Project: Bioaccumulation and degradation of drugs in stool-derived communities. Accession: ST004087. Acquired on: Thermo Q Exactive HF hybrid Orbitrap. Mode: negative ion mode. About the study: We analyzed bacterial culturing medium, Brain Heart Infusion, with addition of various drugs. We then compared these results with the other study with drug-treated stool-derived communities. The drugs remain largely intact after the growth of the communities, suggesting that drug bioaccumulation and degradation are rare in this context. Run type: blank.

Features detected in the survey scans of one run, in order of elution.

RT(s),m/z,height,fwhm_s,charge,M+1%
168,315.0406,3.9e5,2,-,-
169,191.0193,1.8e6,3,1,7
169,128.0345,1.3e6,6,-,-
169,187.9413,1.2e6,3,-,-
169,279.1082,8.2e5,2,-,-
169,232.9311,5.9e5,4,1,20
169,301.0901,3.3e5,2,-,-
169,229.9370,3.0e5,3,-,-
169,149.0640,1.4e7,2,1,5
169,130.0866,1.1e6,8,-,-
169,138.9841,9.2e5,2,-,-
169,321.1187,7.8e5,2,-,-
169,146.0452,7.6e5,3,1,4
169,248.9898,7.1e5,2,-,-
169,148.0577,5.5e5,2,-,-
169,299.9192,5.0e5,14,1,13
169,234.0422,4.6e5,2,-,-
169,105.0740,4.2e5,2,-,-
169,343.1007,3.5e5,2,-,-
169,131.0533,3.2e5,1,-,-
169,269.0236,3.0e5,2,-,-
169,289.9929,3.0e5,2,-,-
169,186.9890,2.8e5,2,-,-
169,94.9941,2.7e5,4,-,-
169,216.8535,2.4e5,23,-,-
170,217.0519,7.0e5,3,1,8
170,171.0460,3.0e5,3,-,-
170,116.9210,2.4e5,3,-,-
170,144.9227,1.3e6,2,-,-
170,239.0340,3.7e5,3,-,-
170,213.8795,3.4e5,7,-,-
171,100.9328,2.1e6,3,-,-
171,61.9874,8.3e5,3,-,-
171,180.9725,3.7e5,5,-,-
172,258.9159,2.8e5,6,-,-
172,129.9750,2.8e5,5,-,-
174,96.9687,1.8e6,1,-,-
174,144.9227,1.1e6,6,-,-
174,130.0866,9.8e5,2,-,-
174,68.9948,8.4e5,1,-,-
174,132.0294,4.0e5,3,-,-
175,61.9874,9.4e5,2,-,-
175,68.9948,9.1e5,2,-,-
175,164.9564,8.9e5,7,-,-
175,196.8943,7.7e5,4,-,-
175,216.9282,5.6e5,5,-,-
175,232.9443,3.2e5,6,-,-
175,314.9055,2.6e5,3,-,-
176,130.0866,1.0e6,2,-,-
176,194.9461,6.4e5,4,-,-
176,176.9354,2.8e5,3,-,-
176,96.9687,3.2e6,3,-,-
176,78.9581,2.7e5,4,-,-
177,171.9100,2.7e5,12,-,-
177,180.1478,4.5e6,2,1,6
177,116.9277,3.7e6,5,-,-
177,248.1357,7.5e5,2,1,8
177,179.1415,5.4e5,2,-,-
177,278.1253,5.2e5,2,1,5
177,300.1073,3.5e5,2,-,-
177,138.1257,3.4e5,2,-,-
177,191.0193,3.7e6,4,1,6
177,128.0345,1.1e6,2,-,-
178,153.1477,6.3e5,2,1,7
178,116.0709,4.8e5,5,-,-
178,340.0819,2.5e5,1,1,12
178,68.9948,8.9e5,7,-,-
178,299.0788,3.1e5,2,1,9
179,61.9874,1.0e6,4,-,-
179,100.9327,1.5e6,4,-,-
179,198.8944,2.6e5,4,-,-
180,192.9284,7.6e5,4,1,4
180,146.9227,5.4e5,4,1,10
180,260.9163,2.3e5,5,1,5
180,144.9227,8.4e5,5,-,-
181,130.0866,1.1e6,5,-,-
181,116.0709,4.9e5,5,-,-
182,118.0501,2.6e5,3,-,-
183,130.0866,1.1e6,2,-,-
183,100.9327,1.2e6,2,-,-
183,112.9847,7.8e6,2,-,-
183,68.9948,8.2e5,3,-,-
183,118.0501,2.6e5,2,-,-
184,96.9592,2.6e6,1,-,-
185,112.9847,7.2e6,1,-,-
185,196.8847,3.2e5,2,-,-
185,116.0709,4.8e5,3,-,-
186,130.0866,1.1e6,1,-,-
187,128.0345,9.8e5,2,-,-
187,112.9847,7.6e6,3,-,-
187,158.9779,4.6e5,9,1,13
188,146.9379,1.6e6,2,1,2
188,96.9687,6.4e5,2,-,-
188,258.9160,3.8e5,42,-,-
189,146.9379,1.6e6,1,-,-
189,336.8589,3.7e5,10,1,8
189,68.9948,9.1e5,8,-,-
190,61.9874,8.2e5,5,-,-
190,117.0185,2.9e5,3,-,-
190,190.9280,2.7e6,30,-,-
